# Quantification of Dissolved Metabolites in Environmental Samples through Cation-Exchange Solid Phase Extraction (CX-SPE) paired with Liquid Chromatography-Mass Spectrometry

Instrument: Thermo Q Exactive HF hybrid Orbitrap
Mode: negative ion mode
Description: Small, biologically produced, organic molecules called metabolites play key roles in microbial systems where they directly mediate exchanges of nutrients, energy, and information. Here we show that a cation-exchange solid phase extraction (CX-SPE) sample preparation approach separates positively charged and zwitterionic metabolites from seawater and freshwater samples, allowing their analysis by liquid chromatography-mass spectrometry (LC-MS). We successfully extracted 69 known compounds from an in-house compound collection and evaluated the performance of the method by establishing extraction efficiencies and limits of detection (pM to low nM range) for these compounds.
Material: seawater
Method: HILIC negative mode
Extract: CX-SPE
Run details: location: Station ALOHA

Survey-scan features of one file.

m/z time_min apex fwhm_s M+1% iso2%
69.008 0.09 4.3e5 5 - -
93.008 0.09 2.9e5 11 - -
101.982 0.09 8.6e4 3 - -
76.003 0.09 7.6e4 6 - -
89.013 0.11 2.0e5 11 - -
97.003 0.11 9.4e4 8 - -
82.953 0.13 4.0e5 4 - -
72.992 0.13 3.1e5 7 - -
87.019 0.13 1.7e5 9 - -
212.877 0.13 1.3e5 19 - -
102.019 0.13 1.1e5 7 - -
98.955 0.13 1.0e5 4 - -
93.019 0.13 7.0e4 4 - -
112.003 0.13 6.0e4 13 - -
99.008 0.13 5.9e4 13 - -
158.008 0.14 4.2e5 36 - -
73.028 0.14 3.3e5 40 - -
99.925 0.14 3.2e5 5 - -
124.050 0.14 2.8e5 4 - -
115.003 0.14 2.6e5 15 - -
99.055 0.14 2.6e5 5 - -
85.040 0.14 2.1e5 6 - -
71.013 0.14 1.6e5 23 - -
119.024 0.14 1.6e5 10 - -
61.017 0.14 1.6e5 17 - -
201.078 0.14 1.5e5 7 - -
148.112 0.14 1.4e5 18 - -
165.019 0.14 1.3e5 20 - -
146.024 0.14 1.2e5 50 - -
187.098 0.14 9.2e4 12 - -
68.024 0.14 7.0e4 8 - -
109.076 0.14 6.9e4 12 - -
103.003 0.14 6.5e4 4 - -
162.982 0.14 5.5e4 12 - -
61.996 0.16 4.4e5 48 - -
198.078 0.16 2.4e5 9 - -
101.060 0.16 2.0e5 6 - -
113.035 0.16 1.9e5 16 - -
88.003 0.16 1.3e5 9 - -
196.064 0.16 1.1e5 7 - -
